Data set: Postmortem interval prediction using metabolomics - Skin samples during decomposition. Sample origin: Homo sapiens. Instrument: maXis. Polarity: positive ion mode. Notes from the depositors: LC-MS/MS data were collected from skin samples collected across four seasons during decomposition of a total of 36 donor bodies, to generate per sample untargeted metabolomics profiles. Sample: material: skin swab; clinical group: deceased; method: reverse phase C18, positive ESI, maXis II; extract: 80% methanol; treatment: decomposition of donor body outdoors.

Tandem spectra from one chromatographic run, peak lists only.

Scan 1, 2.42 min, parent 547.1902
| m/z | rel. int. |
|---|---|
| 163.0742 | 37 |
| 182.0658 | 10 |
| 187.0911 | 9 |
| 189.1414 | 12 |
| 233.0747 | 24 |
| 234.0804 | 9 |
| 239.0639 | 8 |
| 275.0428 | 8 |
| 281.0022 | 11 |
| 289.0865 | 10 |
| 337.1091 | 100 |
| 337.9936 | 10 |
| 338.0987 | 28 |
| 365.1367 | 19 |

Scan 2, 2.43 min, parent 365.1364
| m/z | rel. int. |
|---|---|
| 245.8636 | 2 |
| 255.0486 | 7 |
| 275.1562 | 6 |
| 328.0540 | 6 |
| 365.1310 | 100 |

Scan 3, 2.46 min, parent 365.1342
| m/z | rel. int. |
|---|---|
| 82.9883 | 35 |
| 203.0629 | 71 |
| 209.0820 | 77 |
| 347.2820 | 100 |
| 363.1305 | 81 |

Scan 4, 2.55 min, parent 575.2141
| m/z | rel. int. |
|---|---|
| 149.0600 | 13 |
| 156.0871 | 12 |
| 163.0595 | 9 |
| 182.0534 | 16 |
| 225.1152 | 9 |
| 233.0730 | 22 |
| 245.1780 | 10 |
| 261.0442 | 16 |
| 261.1085 | 33 |
| 337.1036 | 60 |
| 338.0911 | 11 |
| 365.1313 | 100 |
| 366.1423 | 15 |
| 573.2438 | 12 |

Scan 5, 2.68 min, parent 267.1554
| m/z | rel. int. |
|---|---|
| 159.0630 | 8 |
| 161.0253 | 9 |
| 161.0479 | 8 |
| 175.0832 | 11 |
| 183.0714 | 11 |
| 185.0567 | 8 |
| 215.1795 | 10 |
| 231.0927 | 10 |
| 231.1098 | 11 |
| 237.0992 | 8 |
| 249.1133 | 100 |
| 249.1490 | 20 |
| 250.1265 | 16 |
| 267.1551 | 97 |

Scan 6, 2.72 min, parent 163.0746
| m/z | rel. int. |
|---|---|
| 83.0810 | 19 |
| 103.0381 | 13 |
| 105.0160 | 17 |
| 105.0316 | 40 |
| 163.0728 | 100 |

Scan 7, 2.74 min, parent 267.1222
| m/z | rel. int. |
|---|---|
| 129.0330 | 26 |
| 129.0581 | 15 |
| 161.1043 | 15 |
| 170.0696 | 20 |
| 178.7834 | 7 |
| 249.0460 | 14 |
| 249.1113 | 100 |
| 250.1255 | 23 |
| 251.1017 | 5 |
| 265.1261 | 15 |

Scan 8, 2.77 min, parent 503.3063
| m/z | rel. int. |
|---|---|
| 87.0487 | 16 |
| 133.0775 | 45 |
| 134.0928 | 12 |
| 177.0532 | 13 |
| 177.1122 | 39 |
| 265.1611 | 21 |
| 277.2085 | 15 |
| 283.1745 | 21 |
| 294.1258 | 16 |
| 369.0170 | 13 |
| 371.2337 | 28 |
| 415.2571 | 14 |
| 459.2740 | 20 |
| 503.3131 | 100 |

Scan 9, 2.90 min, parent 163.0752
| m/z | rel. int. |
|---|---|
| 105.0323 | 25 |
| 163.0789 | 100 |

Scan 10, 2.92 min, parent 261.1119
| m/z | rel. int. |
|---|---|
| 109.1028 | 17 |
| 118.0667 | 19 |
| 131.0608 | 22 |
| 151.1124 | 35 |
| 160.1094 | 11 |
| 189.1117 | 13 |
| 193.9423 | 21 |
| 215.1219 | 16 |
| 216.1290 | 13 |
| 227.1276 | 18 |
| 227.1631 | 42 |
| 228.1703 | 24 |
| 230.0796 | 13 |
| 261.1148 | 100 |

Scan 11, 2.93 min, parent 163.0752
| m/z | rel. int. |
|---|---|
| 105.0286 | 8 |
| 163.0733 | 100 |

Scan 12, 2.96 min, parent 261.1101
| m/z | rel. int. |
|---|---|
| 119.0849 | 78 |
| 155.1051 | 81 |
| 161.0943 | 43 |
| 173.1106 | 63 |
| 189.0907 | 63 |
| 216.1355 | 65 |
| 233.0548 | 32 |
| 243.0932 | 78 |
| 243.1222 | 100 |

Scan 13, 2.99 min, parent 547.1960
| m/z | rel. int. |
|---|---|
| 209.0434 | 7 |
| 233.0751 | 21 |
| 245.0819 | 7 |
| 267.1610 | 11 |
| 285.0713 | 7 |
| 285.1285 | 100 |
| 286.1297 | 11 |
| 287.1365 | 10 |
| 301.0941 | 10 |
| 337.0133 | 7 |
| 337.0421 | 10 |
| 337.1004 | 84 |
| 338.0995 | 18 |
| 545.2747 | 20 |

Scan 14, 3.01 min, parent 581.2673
| m/z | rel. int. |
|---|---|
| 176.0728 | 11 |
| 222.0077 | 10 |
| 249.1416 | 11 |
| 265.1331 | 24 |
| 267.1194 | 14 |
| 267.1562 | 100 |
| 268.1555 | 16 |
| 269.1328 | 10 |
| 285.0472 | 12 |
| 319.0830 | 13 |
| 327.1631 | 10 |
| 337.1090 | 27 |
| 338.1053 | 14 |
| 470.3250 | 10 |

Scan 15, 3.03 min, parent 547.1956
| m/z | rel. int. |
|---|---|
| 103.0332 | 5 |
| 115.9410 | 6 |
| 127.0435 | 5 |
| 233.0752 | 11 |
| 285.0412 | 4 |
| 307.1541 | 5 |
| 337.0315 | 6 |
| 337.1059 | 100 |
| 338.0511 | 9 |
| 338.0871 | 22 |
| 338.1147 | 30 |
| 357.0294 | 6 |
| 392.0987 | 5 |
| 438.2282 | 6 |

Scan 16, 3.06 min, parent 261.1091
| m/z | rel. int. |
|---|---|
| 95.9721 | 40 |
| 125.0982 | 53 |
| 165.0940 | 58 |
| 179.1019 | 60 |
| 197.1056 | 73 |
| 235.0230 | 72 |
| 245.1504 | 78 |
| 256.2718 | 100 |

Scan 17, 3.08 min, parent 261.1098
| m/z | rel. int. |
|---|---|
| 120.8493 | 4 |
| 123.1166 | 10 |
| 162.0504 | 2 |
| 163.0708 | 10 |
| 179.0343 | 13 |
| 183.1340 | 11 |
| 207.0570 | 15 |
| 207.1380 | 18 |
| 226.1398 | 11 |
| 227.1307 | 18 |
| 227.1675 | 9 |
| 259.1306 | 10 |
| 261.1106 | 100 |

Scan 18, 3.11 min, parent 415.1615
| m/z | rel. int. |
|---|---|
| 163.1090 | 35 |
| 167.0945 | 27 |
| 193.0368 | 31 |
| 207.1312 | 30 |
| 208.0759 | 32 |
| 227.0375 | 75 |
| 227.0615 | 82 |
| 227.1041 | 27 |
| 245.0701 | 99 |
| 253.1126 | 36 |
| 263.0700 | 100 |
| 281.0912 | 37 |
| 413.2110 | 27 |
| 413.2535 | 27 |

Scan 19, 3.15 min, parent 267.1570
| m/z | rel. int. |
|---|---|
| 83.0914 | 32 |
| 105.0575 | 30 |
| 111.0727 | 33 |
| 141.0930 | 53 |
| 153.0766 | 46 |
| 167.0907 | 40 |
| 168.0599 | 32 |
| 181.1437 | 45 |
| 189.0880 | 31 |
| 209.1149 | 100 |
| 233.1131 | 32 |
| 249.1297 | 53 |
| 249.1505 | 96 |
| 265.1625 | 31 |

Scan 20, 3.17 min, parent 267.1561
| m/z | rel. int. |
|---|---|
| 123.0818 | 8 |
| 147.1178 | 7 |
| 153.0497 | 8 |
| 163.0989 | 10 |
| 175.1099 | 7 |
| 209.0627 | 8 |
| 209.0956 | 7 |
| 209.1233 | 16 |
| 210.1106 | 12 |
| 213.0979 | 11 |
| 249.0263 | 13 |
| 249.1533 | 23 |
| 250.1330 | 7 |
| 267.1559 | 100 |

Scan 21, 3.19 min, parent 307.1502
| m/z | rel. int. |
|---|---|
| 121.0382 | 11 |
| 169.0931 | 12 |
| 173.1120 | 7 |
| 199.1312 | 9 |
| 217.7534 | 7 |
| 223.0451 | 13 |
| 229.1487 | 13 |
| 289.1705 | 10 |
| 290.1814 | 11 |
| 291.1184 | 5 |
| 305.1296 | 19 |
| 305.1703 | 9 |
| 307.1537 | 100 |

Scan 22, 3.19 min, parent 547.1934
| m/z | rel. int. |
|---|---|
| 181.0529 | 4 |
| 213.1133 | 4 |
| 233.0822 | 14 |
| 245.1157 | 4 |
| 259.1068 | 5 |
| 296.0989 | 6 |
| 307.1405 | 6 |
| 335.1838 | 6 |
| 336.8650 | 4 |
| 337.0288 | 8 |
| 337.0637 | 22 |
| 337.1067 | 100 |
| 338.1078 | 18 |
| 418.1413 | 4 |

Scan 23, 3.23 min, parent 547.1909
| m/z | rel. int. |
|---|---|
| 121.0936 | 3 |
| 155.0721 | 3 |
| 181.0392 | 3 |
| 195.1405 | 3 |
| 233.0717 | 6 |
| 291.1428 | 4 |
| 335.1388 | 4 |
| 337.1012 | 100 |
| 337.1494 | 8 |
| 338.0182 | 4 |
| 338.0702 | 12 |
| 338.1079 | 16 |
| 339.1074 | 3 |
| 508.9839 | 7 |

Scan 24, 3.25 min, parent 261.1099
| m/z | rel. int. |
|---|---|
| 159.1100 | 68 |
| 161.0859 | 100 |
| 162.1023 | 70 |
| 163.1172 | 96 |
| 187.1100 | 61 |
| 204.1367 | 72 |
| 243.0740 | 51 |
| 243.1109 | 66 |
| 243.1713 | 54 |

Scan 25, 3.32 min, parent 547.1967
| m/z | rel. int. |
|---|---|
| 109.0344 | 2 |
| 233.0369 | 2 |
| 233.0770 | 14 |
| 271.0573 | 2 |
| 276.9923 | 2 |
| 277.1164 | 3 |
| 336.9842 | 4 |
| 337.1057 | 100 |
| 338.0440 | 2 |
| 338.1070 | 22 |
| 339.0948 | 4 |
| 339.1203 | 3 |
| 365.0645 | 2 |
| 509.2397 | 3 |

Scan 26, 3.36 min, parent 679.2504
| m/z | rel. int. |
|---|---|
| 233.1370 | 3 |
| 335.1497 | 4 |
| 336.1932 | 3 |
| 337.1036 | 48 |
| 337.1629 | 3 |
| 338.1104 | 7 |
| 339.1783 | 3 |
| 365.0427 | 3 |
| 365.1357 | 100 |
| 366.1355 | 13 |
| 367.1462 | 3 |
| 367.1865 | 4 |
| 367.2155 | 3 |
| 485.0685 | 3 |

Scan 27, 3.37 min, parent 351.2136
| m/z | rel. int. |
|---|---|
| 166.0703 | 51 |
| 171.1100 | 100 |
| 195.0619 | 48 |
| 235.1046 | 63 |
| 249.0983 | 47 |
| 285.1795 | 73 |
| 289.0844 | 56 |
| 289.1778 | 72 |
| 308.2516 | 61 |
| 333.2136 | 48 |
| 335.1930 | 63 |
| 337.0895 | 89 |
| 349.0952 | 54 |
| 349.1677 | 81 |

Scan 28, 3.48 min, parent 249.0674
| m/z | rel. int. |
|---|---|
| 121.1007 | 90 |
| 136.1417 | 34 |
| 173.0549 | 97 |
| 177.0805 | 72 |
| 203.0746 | 64 |
| 204.1460 | 43 |
| 215.0067 | 88 |
| 230.1390 | 100 |

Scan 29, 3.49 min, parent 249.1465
| m/z | rel. int. |
|---|---|
| 105.0710 | 16 |
| 149.0262 | 41 |
| 174.1336 | 44 |
| 213.0964 | 49 |
| 215.0205 | 77 |
| 226.0134 | 41 |
| 232.0882 | 100 |

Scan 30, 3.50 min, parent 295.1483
| m/z | rel. int. |
|---|---|
| 147.0835 | 18 |
| 151.1151 | 18 |
| 175.1165 | 28 |
| 180.1501 | 20 |
| 183.0936 | 16 |
| 205.0963 | 19 |
| 222.1375 | 24 |
| 245.1019 | 28 |
| 259.1608 | 16 |
| 276.1606 | 16 |
| 277.2061 | 17 |
| 277.2284 | 18 |
| 279.1675 | 25 |
| 295.1524 | 100 |

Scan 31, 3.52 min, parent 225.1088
| m/z | rel. int. |
|---|---|
| 95.0515 | 8 |
| 127.0728 | 13 |
| 151.1166 | 17 |
| 169.1300 | 13 |
| 200.9792 | 11 |
| 202.0201 | 10 |
| 225.1078 | 100 |

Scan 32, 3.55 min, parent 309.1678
| m/z | rel. int. |
|---|---|
| 85.0959 | 11 |
| 95.0344 | 10 |
| 109.0679 | 20 |
| 133.0873 | 13 |
| 149.0890 | 10 |
| 159.1142 | 11 |
| 171.1026 | 9 |
| 203.1249 | 10 |
| 223.1027 | 9 |
| 275.2038 | 10 |
| 288.0497 | 10 |
| 292.1518 | 9 |
| 307.1799 | 11 |
| 309.1705 | 100 |

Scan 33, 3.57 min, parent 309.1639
| m/z | rel. int. |
|---|---|
| 107.0449 | 84 |
| 107.0807 | 71 |
| 133.0605 | 77 |
| 173.0923 | 77 |
| 180.0979 | 74 |
| 185.0477 | 61 |
| 193.1090 | 100 |
| 195.1427 | 61 |
| 209.1390 | 68 |
| 237.0550 | 65 |
| 251.1726 | 68 |
| 289.1021 | 63 |
| 307.1014 | 63 |
| 307.1878 | 72 |

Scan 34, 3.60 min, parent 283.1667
| m/z | rel. int. |
|---|---|
| 83.0865 | 12 |
| 97.0661 | 12 |
| 105.0331 | 25 |
| 107.0496 | 100 |
| 129.0441 | 13 |
| 133.0953 | 15 |
| 149.1354 | 11 |
| 151.1184 | 12 |
| 153.0959 | 16 |
| 189.1262 | 14 |
| 247.1233 | 15 |
| 265.2397 | 24 |
| 266.1454 | 13 |
| 281.2017 | 13 |

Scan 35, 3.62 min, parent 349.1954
| m/z | rel. int. |
|---|---|
| 105.0386 | 54 |
| 113.0959 | 57 |
| 169.0917 | 100 |
| 181.0517 | 94 |
| 183.1007 | 78 |
| 209.0855 | 98 |
| 233.1529 | 59 |
| 250.9403 | 67 |
| 265.1309 | 82 |
| 267.1325 | 60 |
| 289.1670 | 56 |
| 312.2111 | 58 |
| 314.1641 | 59 |
| 347.1463 | 73 |

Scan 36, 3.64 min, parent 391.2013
| m/z | rel. int. |
|---|---|
| 100.0836 | 27 |
| 165.0728 | 21 |
| 171.0887 | 20 |
| 171.1391 | 27 |
| 232.1196 | 28 |
| 233.0034 | 22 |
| 240.1878 | 23 |
| 247.1342 | 24 |
| 276.1640 | 27 |
| 291.1524 | 31 |
| 355.1707 | 30 |
| 373.1738 | 21 |
| 389.2590 | 38 |
| 391.2018 | 100 |

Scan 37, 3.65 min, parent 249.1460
| m/z | rel. int. |
|---|---|
| 160.9672 | 11 |
| 228.9757 | 26 |
| 249.1435 | 100 |

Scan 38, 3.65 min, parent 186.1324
| m/z | rel. int. |
|---|---|
| 75.0317 | 5 |
| 83.0799 | 11 |
| 133.0962 | 13 |
| 145.1128 | 30 |
| 146.9308 | 6 |
| 163.1132 | 100 |
| 164.1114 | 23 |
| 167.1151 | 12 |
| 168.0948 | 17 |
| 179.9857 | 15 |
| 181.1244 | 35 |

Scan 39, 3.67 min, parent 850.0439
| m/z | rel. int. |
|---|---|
| 179.1115 | 22 |
| 271.9239 | 22 |
| 272.1781 | 27 |
| 297.9175 | 21 |
| 323.1146 | 19 |
| 337.1730 | 22 |
| 389.0328 | 22 |
| 408.1714 | 19 |
| 495.0308 | 20 |
| 523.9140 | 25 |
| 655.9507 | 25 |
| 808.0109 | 100 |
| 808.9829 | 24 |
| 850.0418 | 36 |

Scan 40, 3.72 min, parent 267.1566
| m/z | rel. int. |
|---|---|
| 121.1064 | 18 |
| 153.0539 | 12 |
| 155.0896 | 22 |
| 170.9960 | 20 |
| 206.1290 | 13 |
| 230.0856 | 13 |
| 231.1357 | 23 |
| 231.1793 | 21 |
| 233.0983 | 17 |
| 241.0977 | 13 |
| 249.1238 | 13 |
| 249.1858 | 19 |
| 251.1892 | 13 |
| 267.1553 | 100 |

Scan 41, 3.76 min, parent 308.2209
| m/z | rel. int. |
|---|---|
| 127.1180 | 27 |
| 135.1097 | 35 |
| 153.9969 | 26 |
| 166.0668 | 29 |
| 167.0691 | 22 |
| 193.1649 | 25 |
| 206.0746 | 25 |
| 211.1038 | 24 |
| 211.1709 | 27 |
| 216.1479 | 24 |
| 273.1076 | 24 |
| 291.1902 | 34 |
| 306.1622 | 25 |
| 308.2164 | 100 |

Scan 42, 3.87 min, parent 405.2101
| m/z | rel. int. |
|---|---|
| 156.0756 | 34 |
| 163.0641 | 57 |
| 171.0362 | 33 |
| 175.0964 | 45 |
| 213.1147 | 37 |
| 245.1499 | 34 |
| 261.1044 | 32 |
| 272.0800 | 46 |
| 283.1173 | 34 |
| 295.0963 | 28 |
| 361.1182 | 28 |
| 387.1914 | 100 |
| 389.1930 | 57 |
| 403.2520 | 26 |

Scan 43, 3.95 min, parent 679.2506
| m/z | rel. int. |
|---|---|
| 109.0671 | 4 |
| 161.0989 | 3 |
| 187.0639 | 3 |
| 193.0688 | 4 |
| 319.1358 | 3 |
| 337.1045 | 59 |
| 338.1123 | 25 |
| 339.0754 | 3 |
| 363.1629 | 5 |
| 365.1367 | 100 |
| 366.1361 | 19 |
| 367.1417 | 5 |
| 367.2066 | 3 |
| 421.2347 | 3 |

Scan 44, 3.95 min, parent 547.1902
| m/z | rel. int. |
|---|---|
| 99.0460 | 7 |
| 115.9644 | 6 |
| 159.0613 | 6 |
| 233.0781 | 11 |
| 234.0817 | 7 |
| 261.1052 | 8 |
| 308.1292 | 5 |
| 310.1796 | 6 |
| 335.1709 | 4 |
| 337.1036 | 100 |
| 338.1092 | 19 |
| 339.0807 | 8 |
| 349.1541 | 6 |
| 360.1590 | 5 |

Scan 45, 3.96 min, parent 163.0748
| m/z | rel. int. |
|---|---|
| 105.0006 | 4 |
| 105.0337 | 25 |
| 121.0706 | 2 |
| 153.1406 | 1 |
| 163.0730 | 100 |

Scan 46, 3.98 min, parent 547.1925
| m/z | rel. int. |
|---|---|
| 125.0836 | 3 |
| 148.0500 | 3 |
| 213.1104 | 3 |
| 221.1517 | 3 |
| 233.0777 | 15 |
| 261.1208 | 3 |
| 281.1230 | 3 |
| 285.0653 | 4 |
| 309.0969 | 4 |
| 337.1056 | 100 |
| 338.0419 | 3 |
| 338.1111 | 35 |
| 365.1478 | 3 |
| 505.2118 | 3 |

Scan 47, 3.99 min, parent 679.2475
| m/z | rel. int. |
|---|---|
| 93.0645 | 2 |
| 101.0605 | 2 |
| 149.0590 | 2 |
| 243.1024 | 3 |
| 337.1035 | 50 |
| 338.1089 | 11 |
| 339.1143 | 4 |
| 344.1523 | 3 |
| 365.1346 | 100 |
| 365.1961 | 4 |
| 366.0372 | 2 |
| 366.1391 | 21 |
| 367.1483 | 3 |
| 367.2160 | 2 |

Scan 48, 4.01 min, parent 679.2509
| m/z | rel. int. |
|---|---|
| 87.0423 | 3 |
| 123.1160 | 3 |
| 163.0852 | 4 |
| 217.1035 | 3 |
| 333.2168 | 3 |
| 335.2062 | 4 |
| 337.0291 | 3 |
| 337.1058 | 44 |
| 338.1071 | 6 |
| 365.0577 | 5 |
| 365.1346 | 100 |
| 366.1263 | 12 |
| 367.1514 | 4 |
| 441.1520 | 4 |

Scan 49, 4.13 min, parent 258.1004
| m/z | rel. int. |
|---|---|
| 105.0134 | 23 |
| 105.0365 | 25 |
| 149.0133 | 23 |
| 160.9898 | 28 |
| 163.0771 | 100 |
| 164.0798 | 81 |
| 178.9970 | 30 |
| 191.0605 | 28 |
| 197.0169 | 50 |
| 203.1147 | 25 |
| 215.0099 | 31 |
| 239.1287 | 55 |
| 240.1336 | 39 |
| 241.1260 | 32 |

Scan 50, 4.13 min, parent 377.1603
| m/z | rel. int. |
|---|---|
| 109.1048 | 23 |
| 113.0943 | 32 |
| 149.0612 | 100 |
| 155.0990 | 21 |
| 160.9943 | 41 |
| 189.1070 | 22 |
| 191.1359 | 22 |
| 195.1072 | 21 |
| 278.0675 | 28 |
| 279.1671 | 24 |
| 333.1678 | 24 |
| 357.1747 | 22 |
| 358.1316 | 22 |
| 375.2090 | 24 |

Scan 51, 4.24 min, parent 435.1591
| m/z | rel. int. |
|---|---|
| 203.1291 | 2 |
| 205.1482 | 1 |
| 212.1380 | 1 |
| 225.1057 | 1 |
| 245.1265 | 1 |
| 303.0893 | 1 |
| 321.1356 | 1 |
| 377.1316 | 2 |
| 401.2674 | 1 |
| 420.3051 | 1 |
| 433.1065 | 2 |
| 433.1450 | 2 |
| 433.2354 | 4 |
| 435.1606 | 100 |

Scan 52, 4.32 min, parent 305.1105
| m/z | rel. int. |
|---|---|
| 105.0180 | 12 |
| 109.1044 | 19 |
| 119.0889 | 11 |
| 132.0911 | 16 |
| 139.0707 | 12 |
| 150.0265 | 12 |
| 171.1152 | 12 |
| 201.1807 | 11 |
| 269.1799 | 13 |
| 271.1762 | 11 |
| 285.0574 | 11 |
| 287.0833 | 12 |
| 288.1840 | 20 |
| 305.1077 | 100 |

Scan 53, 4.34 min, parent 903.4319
| m/z | rel. int. |
|---|---|
| 227.0583 | 7 |
| 245.0694 | 9 |
| 245.1422 | 4 |
| 263.0775 | 7 |
| 283.0782 | 8 |
| 301.1037 | 14 |
| 319.0887 | 7 |
| 409.9302 | 5 |
| 471.1859 | 100 |
| 472.1955 | 18 |
| 473.1827 | 6 |
| 473.2115 | 5 |
| 475.2000 | 5 |
| 903.4290 | 18 |

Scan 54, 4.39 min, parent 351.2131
| m/z | rel. int. |
|---|---|
| 95.0479 | 68 |
| 135.1115 | 60 |
| 149.0648 | 51 |
| 169.0777 | 100 |
| 173.1192 | 71 |
| 239.1658 | 59 |
| 244.9764 | 59 |
| 253.0916 | 54 |
| 273.1080 | 51 |
| 291.1098 | 51 |
| 307.1519 | 79 |
| 332.1914 | 68 |
| 333.2129 | 55 |
| 349.1974 | 99 |

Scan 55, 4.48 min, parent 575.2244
| m/z | rel. int. |
|---|---|
| 161.0972 | 5 |
| 233.0740 | 5 |
| 261.1062 | 34 |
| 278.1522 | 5 |
| 289.1714 | 5 |
| 337.1046 | 100 |
| 338.1049 | 26 |
| 365.0606 | 12 |
| 365.1306 | 66 |
| 366.0777 | 6 |
| 366.1051 | 7 |
| 366.1397 | 14 |
| 367.1199 | 5 |
| 573.3475 | 6 |

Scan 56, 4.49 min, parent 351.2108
| m/z | rel. int. |
|---|---|
| 94.0653 | 13 |
| 98.0360 | 14 |
| 149.0461 | 15 |
| 163.0634 | 14 |
| 165.0915 | 11 |
| 239.2377 | 11 |
| 260.1929 | 10 |
| 264.0878 | 14 |
| 301.0933 | 9 |
| 334.2119 | 10 |
| 335.1628 | 10 |
| 349.1130 | 10 |
| 349.1974 | 17 |
| 351.2075 | 100 |

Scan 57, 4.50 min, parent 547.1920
| m/z | rel. int. |
|---|---|
| 150.0657 | 3 |
| 205.1322 | 3 |
| 233.0801 | 16 |
| 249.1102 | 4 |
| 261.0982 | 4 |
| 290.0645 | 3 |
| 337.1032 | 100 |
| 338.1105 | 22 |
| 339.1040 | 4 |
| 415.1371 | 4 |
| 443.1733 | 4 |
| 532.3079 | 5 |
| 543.2652 | 4 |
| 545.2020 | 3 |

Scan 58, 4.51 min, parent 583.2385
| m/z | rel. int. |
|---|---|
| 123.0354 | 12 |
| 174.0594 | 9 |
| 231.1332 | 10 |
| 235.1364 | 11 |
| 267.1604 | 15 |
| 333.1201 | 10 |
| 337.0821 | 19 |
| 341.1180 | 13 |
| 375.0086 | 10 |
| 403.1640 | 11 |
| 523.1445 | 11 |
| 523.2175 | 29 |
| 580.3536 | 18 |
| 583.2366 | 100 |

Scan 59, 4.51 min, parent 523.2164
| m/z | rel. int. |
|---|---|
| 117.0732 | 52 |
| 155.1021 | 60 |
| 175.0878 | 62 |
| 184.0731 | 40 |
| 222.0879 | 43 |
| 262.1100 | 67 |
| 279.1236 | 42 |
| 321.8783 | 40 |
| 337.0968 | 44 |
| 346.0816 | 53 |
| 486.2091 | 48 |
| 503.2208 | 51 |
| 521.2753 | 100 |
| 521.3505 | 52 |

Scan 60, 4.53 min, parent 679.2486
| m/z | rel. int. |
|---|---|
| 123.0877 | 2 |
| 170.1067 | 2 |
| 337.0290 | 2 |
| 337.1054 | 45 |
| 338.0739 | 4 |
| 338.1104 | 10 |
| 363.2031 | 2 |
| 365.1354 | 100 |
| 365.1888 | 3 |
| 366.0966 | 3 |
| 366.1414 | 25 |
| 367.1381 | 4 |
| 367.1774 | 2 |
| 367.2013 | 2 |

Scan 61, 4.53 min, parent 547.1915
| m/z | rel. int. |
|---|---|
| 149.0434 | 3 |
| 165.1395 | 4 |
| 186.0654 | 3 |
| 221.1105 | 3 |
| 233.0740 | 21 |
| 262.0816 | 4 |
| 335.1674 | 3 |
| 336.1646 | 3 |
| 336.8376 | 3 |
| 337.1042 | 100 |
| 338.1086 | 31 |
| 339.0941 | 6 |
| 389.2566 | 3 |
| 472.3009 | 3 |

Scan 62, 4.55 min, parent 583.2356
| m/z | rel. int. |
|---|---|
| 121.0361 | 69 |
| 267.1584 | 100 |
| 337.1152 | 69 |
| 343.1501 | 52 |
| 345.1489 | 62 |
| 345.2140 | 52 |
| 347.1785 | 99 |
| 403.1660 | 77 |
| 463.1945 | 76 |
| 523.1613 | 53 |
| 523.2337 | 83 |
| 524.2177 | 71 |
| 580.2814 | 62 |
| 580.3709 | 53 |

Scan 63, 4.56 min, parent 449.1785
| m/z | rel. int. |
|---|---|
| 153.0540 | 74 |
| 203.1292 | 92 |
| 239.0858 | 62 |
| 241.1325 | 60 |
| 241.1466 | 100 |
| 245.1330 | 71 |
| 251.1187 | 65 |
| 295.2326 | 59 |
| 319.1949 | 67 |
| 351.2114 | 62 |
| 411.2279 | 91 |
| 429.1596 | 85 |
| 429.2455 | 91 |
| 433.2314 | 75 |

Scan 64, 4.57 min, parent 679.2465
| m/z | rel. int. |
|---|---|
| 129.0692 | 2 |
| 139.0812 | 2 |
| 243.0889 | 3 |
| 243.1086 | 3 |
| 335.1312 | 2 |
| 337.1005 | 42 |
| 337.1945 | 2 |
| 338.1104 | 9 |
| 339.1105 | 3 |
| 365.0576 | 7 |
| 365.1341 | 100 |
| 366.1341 | 21 |
| 367.1483 | 3 |
| 385.1765 | 2 |

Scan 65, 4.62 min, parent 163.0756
| m/z | rel. int. |
|---|---|
| 105.0137 | 16 |
| 105.0361 | 41 |
| 106.0287 | 19 |
| 146.1112 | 22 |
| 163.0734 | 100 |

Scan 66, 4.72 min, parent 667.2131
| m/z | rel. int. |
|---|---|
| 223.1362 | 14 |
| 323.1740 | 19 |
| 337.0632 | 26 |
| 337.1012 | 100 |
| 337.1995 | 15 |
| 338.1170 | 20 |
| 351.2140 | 18 |
| 353.0851 | 40 |
| 353.1110 | 17 |
| 353.1764 | 26 |
| 354.1077 | 14 |
| 371.1793 | 14 |
| 489.2085 | 13 |
| 609.2472 | 15 |

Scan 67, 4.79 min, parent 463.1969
| m/z | rel. int. |
|---|---|
| 143.1078 | 7 |
| 145.0929 | 6 |
| 233.0703 | 7 |
| 251.0618 | 6 |
| 253.1418 | 7 |
| 271.1035 | 7 |
| 299.1953 | 6 |
| 299.2685 | 6 |
| 347.1269 | 7 |
| 443.2604 | 8 |
| 461.2319 | 6 |
| 461.2782 | 9 |
| 461.3065 | 7 |
| 463.1963 | 100 |

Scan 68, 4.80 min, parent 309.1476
| m/z | rel. int. |
|---|---|
| 99.0468 | 24 |
| 131.0522 | 22 |
| 147.0360 | 29 |
| 147.0813 | 27 |
| 154.9967 | 24 |
| 159.0762 | 28 |
| 162.0607 | 22 |
| 175.0978 | 28 |
| 275.1994 | 29 |
| 277.1201 | 41 |
| 282.1233 | 27 |
| 291.1692 | 23 |
| 291.2004 | 46 |
| 309.1492 | 100 |

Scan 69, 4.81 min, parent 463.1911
| m/z | rel. int. |
|---|---|
| 97.0238 | 5 |
| 189.0854 | 6 |
| 193.1246 | 5 |
| 255.1621 | 14 |
| 261.1052 | 7 |
| 283.2079 | 6 |
| 298.1987 | 6 |
| 301.2215 | 5 |
| 339.1873 | 5 |
| 347.0965 | 6 |
| 366.3080 | 5 |
| 443.2582 | 7 |
| 461.2801 | 11 |
| 463.1908 | 100 |

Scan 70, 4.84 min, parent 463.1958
| m/z | rel. int. |
|---|---|
| 107.0747 | 14 |
| 137.0638 | 11 |
| 177.1100 | 13 |
| 189.1175 | 10 |
| 243.0887 | 10 |
| 245.1363 | 12 |
| 269.1210 | 10 |
| 269.1538 | 13 |
| 277.2223 | 14 |
| 295.1886 | 11 |
| 330.7107 | 10 |
| 341.1528 | 10 |
| 362.1853 | 11 |
| 463.1950 | 100 |

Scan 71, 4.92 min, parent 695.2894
| m/z | rel. int. |
|---|---|
| 163.0685 | 22 |
| 169.1272 | 28 |
| 172.0800 | 22 |
| 324.0932 | 22 |
| 337.1007 | 25 |
| 351.2188 | 25 |
| 371.1690 | 21 |
| 381.1304 | 26 |
| 381.2118 | 27 |
| 575.2573 | 27 |
| 576.2482 | 28 |
| 635.2033 | 20 |
| 635.2736 | 42 |
| 695.2812 | 100 |

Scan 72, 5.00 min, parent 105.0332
| m/z | rel. int. |
|---|---|
| 104.9984 | 13 |
| 105.0321 | 100 |

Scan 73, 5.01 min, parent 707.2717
| m/z | rel. int. |
|---|---|
| 149.1371 | 4 |
| 157.0885 | 4 |
| 184.0826 | 6 |
| 193.1299 | 5 |
| 194.0995 | 4 |
| 206.0625 | 4 |
| 243.1260 | 4 |
| 277.1832 | 4 |
| 353.1949 | 4 |
| 365.0622 | 11 |
| 365.1366 | 100 |
| 366.1373 | 23 |
| 399.0937 | 4 |
| 434.1680 | 5 |

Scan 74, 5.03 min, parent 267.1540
| m/z | rel. int. |
|---|---|
| 121.0944 | 6 |
| 123.1158 | 6 |
| 211.0650 | 13 |
| 221.1552 | 11 |
| 223.0280 | 14 |
| 231.0933 | 16 |
| 244.0316 | 5 |
| 247.1553 | 20 |
| 249.1192 | 15 |
| 249.1406 | 11 |
| 251.2007 | 13 |
| 267.1559 | 100 |

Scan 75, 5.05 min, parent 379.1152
| m/z | rel. int. |
|---|---|
| 155.0965 | 21 |
| 159.1272 | 13 |
| 163.0787 | 14 |
| 169.1254 | 13 |
| 177.1145 | 18 |
| 192.1485 | 17 |
| 193.1423 | 13 |
| 249.1475 | 21 |
| 295.1215 | 14 |
| 301.0888 | 16 |
| 310.1281 | 13 |
| 361.2183 | 14 |
| 377.1658 | 14 |
| 379.1104 | 100 |

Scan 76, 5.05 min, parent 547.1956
| m/z | rel. int. |
|---|---|
| 99.0473 | 4 |
| 123.0408 | 5 |
| 189.1223 | 7 |
| 230.2447 | 9 |
| 231.2532 | 8 |
| 233.0779 | 13 |
| 283.0182 | 5 |
| 290.1723 | 5 |
| 337.1041 | 100 |
| 338.1093 | 30 |
| 387.2381 | 6 |
| 529.3191 | 6 |
| 529.3520 | 5 |
| 545.3339 | 7 |

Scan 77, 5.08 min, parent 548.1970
| m/z | rel. int. |
|---|---|
| 189.1020 | 4 |
| 222.1521 | 5 |
| 233.0757 | 19 |
| 261.0866 | 4 |
| 271.1310 | 6 |
| 285.0974 | 4 |
| 309.1869 | 5 |
| 329.9651 | 4 |
| 337.0160 | 5 |
| 337.1031 | 100 |
| 338.0617 | 4 |
| 338.1064 | 20 |
| 489.2970 | 5 |
| 545.2303 | 5 |

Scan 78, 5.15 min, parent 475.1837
| m/z | rel. int. |
|---|---|
| 91.0448 | 53 |
| 92.0611 | 36 |
| 125.1014 | 39 |
| 160.9387 | 42 |
| 163.0721 | 100 |
| 179.0960 | 63 |
| 191.0449 | 35 |
| 191.0986 | 35 |
| 233.0672 | 77 |
| 261.1032 | 54 |
| 295.0785 | 40 |
| 344.8471 | 38 |
| 441.3127 | 36 |
| 475.1809 | 54 |

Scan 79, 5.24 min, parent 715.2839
| m/z | rel. int. |
|---|---|
| 137.0598 | 5 |
| 151.0720 | 3 |
| 171.0784 | 3 |
| 176.9987 | 4 |
| 177.0545 | 100 |
| 178.0604 | 16 |
| 179.0590 | 3 |
| 189.0951 | 3 |
| 203.1091 | 7 |
| 247.0624 | 14 |
| 327.1526 | 9 |
| 328.1521 | 3 |
| 353.1042 | 3 |
| 521.1829 | 3 |

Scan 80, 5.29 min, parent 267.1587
| m/z | rel. int. |
|---|---|
| 97.0045 | 100 |
| 127.0706 | 62 |
| 128.1112 | 53 |
| 169.1169 | 54 |
| 178.1277 | 68 |
| 191.1077 | 54 |
| 231.1360 | 41 |
| 245.0567 | 70 |
| 249.1471 | 42 |
| 249.1924 | 38 |
| 250.1864 | 51 |
| 251.1259 | 58 |
| 251.1985 | 56 |
| 265.1476 | 43 |

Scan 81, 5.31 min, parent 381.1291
| m/z | rel. int. |
|---|---|
| 107.0500 | 11 |
| 119.0866 | 8 |
| 151.1342 | 8 |
| 153.0818 | 8 |
| 191.1046 | 10 |
| 248.1254 | 8 |
| 259.0952 | 8 |
| 266.2988 | 10 |
| 279.1705 | 8 |
| 329.1936 | 9 |
| 340.1692 | 9 |
| 363.2617 | 8 |
| 379.2145 | 11 |
| 381.1241 | 100 |

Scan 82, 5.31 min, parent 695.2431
| m/z | rel. int. |
|---|---|
| 81.0705 | 6 |
| 247.0874 | 9 |
| 269.1117 | 6 |
| 269.1435 | 8 |
| 283.1412 | 8 |
| 318.3150 | 7 |
| 335.1913 | 6 |
| 335.2296 | 10 |
| 337.1045 | 24 |
| 338.1024 | 9 |
| 352.2145 | 7 |
| 381.1302 | 100 |
| 382.1239 | 14 |
| 693.3781 | 7 |

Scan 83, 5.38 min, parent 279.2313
| m/z | rel. int. |
|---|---|
| 81.0561 | 100 |
| 93.0628 | 65 |
| 95.0638 | 42 |
| 133.0970 | 78 |
| 135.1137 | 28 |
| 181.0990 | 16 |
| 215.0856 | 54 |
| 221.1176 | 64 |
| 224.2486 | 22 |
| 237.1965 | 69 |
| 243.1988 | 68 |
| 247.1009 | 40 |
| 277.2068 | 41 |

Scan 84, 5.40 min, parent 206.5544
| m/z | rel. int. |
|---|---|
| 105.0034 | 18 |
| 105.0321 | 100 |
| 106.0369 | 23 |
| 160.9822 | 13 |
| 161.9995 | 26 |
| 197.0016 | 19 |
| 197.0190 | 13 |
| 200.9557 | 17 |
| 200.9865 | 12 |

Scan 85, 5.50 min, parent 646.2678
| m/z | rel. int. |
|---|---|
| 105.0334 | 7 |
| 149.0605 | 65 |
| 150.0647 | 7 |
| 151.1098 | 8 |
| 315.0906 | 12 |
| 315.1187 | 34 |
| 332.1476 | 28 |
| 333.1786 | 6 |
| 335.1828 | 9 |
| 335.2228 | 11 |
| 337.1028 | 100 |
| 338.1021 | 9 |
| 587.2726 | 7 |
| 611.3568 | 7 |

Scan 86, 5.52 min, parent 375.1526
| m/z | rel. int. |
|---|---|
| 105.0378 | 24 |
| 149.0573 | 100 |
| 150.0513 | 17 |
| 161.0832 | 13 |
| 163.0700 | 12 |
| 166.1512 | 11 |
| 187.1030 | 12 |
| 189.0946 | 16 |
| 195.1162 | 12 |
| 263.0798 | 11 |
| 273.0658 | 13 |
| 315.1269 | 19 |
| 327.1042 | 11 |
| 355.2481 | 11 |

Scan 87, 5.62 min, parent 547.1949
| m/z | rel. int. |
|---|---|
| 132.1033 | 4 |
| 204.1079 | 3 |
| 233.0785 | 20 |
| 309.1729 | 5 |
| 337.1059 | 100 |
| 337.2272 | 4 |
| 338.1125 | 15 |
| 339.1071 | 7 |
| 359.2493 | 3 |
| 429.1666 | 3 |
| 430.1953 | 3 |
| 545.1857 | 3 |
| 545.3207 | 6 |
| 545.3833 | 4 |

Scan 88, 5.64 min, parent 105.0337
| m/z | rel. int. |
|---|---|
| 104.0684 | 17 |
| 105.0343 | 100 |
| 105.0730 | 16 |

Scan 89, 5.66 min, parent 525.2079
| m/z | rel. int. |
|---|---|
| 125.0960 | 32 |
| 160.0545 | 36 |
| 211.0603 | 43 |
| 238.9981 | 31 |
| 239.1332 | 39 |
| 252.1289 | 32 |
| 253.1525 | 32 |
| 261.0902 | 75 |
| 305.0960 | 100 |
| 339.2291 | 28 |
| 365.1565 | 39 |
| 409.1135 | 55 |
| 410.1357 | 33 |
| 489.2742 | 30 |

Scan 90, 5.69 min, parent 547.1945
| m/z | rel. int. |
|---|---|
| 113.9643 | 3 |
| 229.0506 | 3 |
| 233.0793 | 10 |
| 234.0918 | 4 |
| 258.1683 | 3 |
| 291.1635 | 3 |
| 337.0146 | 3 |
| 337.0531 | 7 |
| 337.1021 | 100 |
| 338.1053 | 18 |
| 339.1154 | 4 |
| 363.4140 | 3 |
| 403.2229 | 3 |
| 545.3314 | 8 |

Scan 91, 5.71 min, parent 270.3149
| m/z | rel. int. |
|---|---|
| 93.0644 | 7 |
| 113.0682 | 8 |
| 135.1254 | 9 |
| 141.0860 | 7 |
| 149.0666 | 8 |
| 155.1003 | 13 |
| 158.1924 | 14 |
| 172.0825 | 8 |
| 199.1090 | 9 |
| 205.1790 | 7 |
| 223.2047 | 10 |
| 253.1947 | 9 |
| 263.8600 | 7 |
| 270.3117 | 100 |
